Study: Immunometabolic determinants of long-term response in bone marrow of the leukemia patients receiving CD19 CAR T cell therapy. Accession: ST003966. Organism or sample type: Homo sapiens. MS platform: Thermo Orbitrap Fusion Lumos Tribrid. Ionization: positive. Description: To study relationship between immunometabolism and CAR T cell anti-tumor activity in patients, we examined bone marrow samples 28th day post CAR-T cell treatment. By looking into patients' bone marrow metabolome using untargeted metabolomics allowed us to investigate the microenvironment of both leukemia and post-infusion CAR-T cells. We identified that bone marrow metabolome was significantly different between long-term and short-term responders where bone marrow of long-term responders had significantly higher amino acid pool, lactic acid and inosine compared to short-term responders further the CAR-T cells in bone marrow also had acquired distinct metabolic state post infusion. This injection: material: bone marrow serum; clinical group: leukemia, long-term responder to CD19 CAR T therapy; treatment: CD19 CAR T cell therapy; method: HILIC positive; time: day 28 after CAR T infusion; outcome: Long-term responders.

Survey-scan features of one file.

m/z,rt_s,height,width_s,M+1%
381.012,440,1.5e6,7,-
187.008,440,1.5e6,8,-
268.967,440,1.2e6,3,-
87.750,440,9.7e5,7,-
283.014,440,8.5e5,8,-
351.022,441,1.7e6,7,-
433.049,441,9.4e5,3,-
418.989,441,8.3e5,7,-
351.992,441,7.6e5,5,-
336.986,441,7.2e5,7,-
354.009,441,7.0e5,6,-
463.015,441,1.4e6,6,-
128.751,441,5.2e5,6,-
106.997,442,1.5e6,8,-
761.518,442,1.1e6,4,-
638.012,442,1.9e6,7,-
500.992,442,8.2e5,3,-
257.163,442,7.8e5,12,-
108.253,442,7.3e5,6,-
148.004,443,1.5e6,2,-
108.250,443,9.6e5,7,-
228.022,443,8.3e5,7,-
87.751,443,7.9e5,8,-
75.446,443,6.6e5,5,-
310.025,443,6.4e5,5,-
128.754,443,4.0e5,5,-
272.006,443,1.1e6,8,-
285.056,445,1.4e6,2,-
162.014,445,3.9e5,3,-
104.997,445,1.4e6,13,-
165.013,445,1.1e6,2,-
297.989,445,9.8e5,3,-
133.982,445,8.4e5,4,-
184.095,445,5.8e5,2,-
456.965,446,3.2e5,3,-
488.047,446,3.2e5,3,-
526.988,446,2.3e5,3,-
498.112,446,9.2e5,4,-
162.050,446,7.5e5,6,-
374.963,446,6.4e5,3,-
408.960,446,5.7e5,3,-
335.110,446,4.9e5,4,-
72.081,446,4.1e5,20,-
132.102,446,3.4e5,116,-
292.960,447,1.0e6,5,-
416.110,447,9.9e5,5,-
556.995,447,5.2e5,3,-
448.978,447,4.4e5,3,-
354.077,447,2.3e5,3,-
195.996,448,1.9e6,3,-
666.032,448,1.1e6,3,-
748.034,448,5.4e5,2,-
326.056,448,5.1e5,4,-
421.233,448,3.7e5,3,-
81.134,448,1.7e5,3,-
325.038,448,1.2e6,3,-
277.999,448,1.2e6,3,-
407.042,448,8.1e5,3,-
360.002,448,5.3e5,3,-
242.038,448,2.9e5,4,-
362.011,449,4.5e5,2,-
140.068,449,3.8e5,5,-
763.024,449,2.9e5,5,-
600.023,449,2.4e5,4,-
341.266,449,2.5e5,28,-
246.963,449,2.0e5,2,-
519.026,450,1.1e6,3,24
166.017,450,9.5e5,2,-
162.998,450,8.2e5,3,-
184.980,450,6.4e5,3,-
329.014,450,5.7e5,2,-
204.123,450,3.7e5,3,-
157.097,450,2.8e5,4,-
306.002,450,2.2e5,3,-
314.134,450,2.1e5,2,-
122.081,450,1.9e5,5,-
266.983,450,5.9e5,2,-
262.038,450,4.4e5,4,-
348.986,450,3.6e5,3,-
357.261,450,3.0e5,31,-
336.116,450,2.8e5,3,-
284.020,451,3.1e5,3,-
280.188,451,2.3e5,7,-
310.235,451,2.0e5,7,-
171.104,451,1.8e5,7,-
761.016,452,1.3e6,5,22
178.290,452,1.1e6,7,-
374.963,452,7.5e5,6,-
416.110,452,6.7e5,6,-
498.112,452,5.5e5,5,-
326.056,452,4.4e5,5,-
580.115,452,3.0e5,5,-
156.077,452,2.6e5,14,-
406.044,452,2.6e5,5,-
277.089,452,2.4e5,3,-
364.047,452,2.3e5,5,-
350.969,452,2.0e5,5,-
228.022,452,1.9e5,5,-
268.967,452,1.9e5,5,-
108.251,452,1.9e5,5,-
408.960,452,5.2e5,5,-
463.015,452,5.1e5,6,-
200.041,452,3.1e5,17,-
538.968,452,2.8e5,5,-
366.975,453,5.1e5,6,-
83.060,453,4.0e5,11,-
179.079,453,2.8e5,4,-
526.988,453,2.1e5,3,-
399.148,453,2.0e5,24,-
284.972,453,1.4e6,6,-
556.995,453,5.2e5,5,-
202.969,453,4.9e5,20,-
456.966,453,4.3e5,6,-
490.963,453,4.2e5,5,-
246.951,453,3.9e5,6,-
311.009,453,3.8e5,21,-
433.039,453,3.7e5,4,-
282.044,453,2.0e5,9,-
292.960,454,1.2e6,6,-
128.953,454,9.8e5,6,-
166.086,454,4.6e5,4,-
327.251,454,3.6e5,31,-
326.957,454,3.0e5,5,-
638.998,454,2.8e5,5,-
300.013,454,1.7e5,10,-
244.054,454,1.7e5,5,-
218.108,454,1.7e5,27,-
244.954,454,1.2e6,6,-
188.068,454,5.6e5,4,-
315.004,454,4.0e5,5,-
316.116,454,3.6e5,19,-
233.001,454,1.7e5,3,-
336.986,454,1.7e5,3,-
230.038,455,1.9e6,4,-
558.050,455,1.3e6,3,17
140.068,455,4.8e5,15,-
150.998,455,4.3e5,9,-
640.052,455,3.7e5,3,-
355.083,455,3.1e5,2,-
336.002,455,2.1e5,3,-
273.167,455,1.8e5,58,-
158.067,455,1.6e5,6,-
104.071,456,1.2e6,5,-
252.078,456,5.5e5,2,-
250.178,456,4.9e5,21,-
230.096,456,3.6e5,3,-
300.121,456,2.9e5,25,-
288.121,456,2.8e5,7,-
266.173,456,1.8e5,10,-
437.023,456,1.2e6,3,-
292.068,456,4.9e5,3,-
519.026,456,4.9e5,2,-
194.117,456,4.9e5,9,-
246.963,456,2.5e5,4,-
329.013,457,1.3e6,2,-
521.036,457,1.2e6,2,-
249.026,457,9.2e5,3,-
307.032,457,7.7e5,2,-
166.017,457,3.7e5,2,-
266.983,457,1.4e6,3,-
348.986,457,8.9e5,3,-
74.096,457,6.4e5,13,-
512.991,457,2.6e5,3,-
80.131,458,1.8e6,27,-
430.989,458,5.6e5,3,-
144.102,458,3.4e5,6,-
118.086,458,6.5e5,18,-
166.084,458,3.1e5,6,-
128.953,459,1.0e6,4,-
292.960,459,1.0e6,11,-
349.092,459,8.1e5,3,18
226.988,459,6.3e5,19,-
245.107,459,5.9e5,5,-
374.963,459,5.7e5,11,-
282.978,459,4.9e5,10,-
322.970,459,3.7e5,17,-
408.960,459,3.6e5,9,-
118.972,459,3.5e5,13,-
371.074,459,3.0e5,3,-
538.968,459,3.0e5,3,-
408.309,459,2.8e5,13,-
350.976,459,2.4e5,2,-
393.012,459,2.0e5,3,-
289.071,459,1.9e5,3,-
337.105,459,1.8e5,27,-
508.990,459,1.8e5,4,-
467.159,459,1.7e5,6,-
271.002,460,9.6e5,9,-
251.137,460,7.6e5,17,-
173.078,460,7.4e5,33,-
246.951,460,3.8e5,9,-
261.131,460,3.8e5,33,-
162.076,460,2.2e5,28,-
313.235,460,6.2e5,32,-
176.128,460,5.5e5,4,-
198.110,460,3.5e5,4,-
490.963,460,1.8e5,10,-
349.933,461,8.5e5,4,-
223.966,461,3.9e5,4,-
170.025,461,3.4e5,5,-
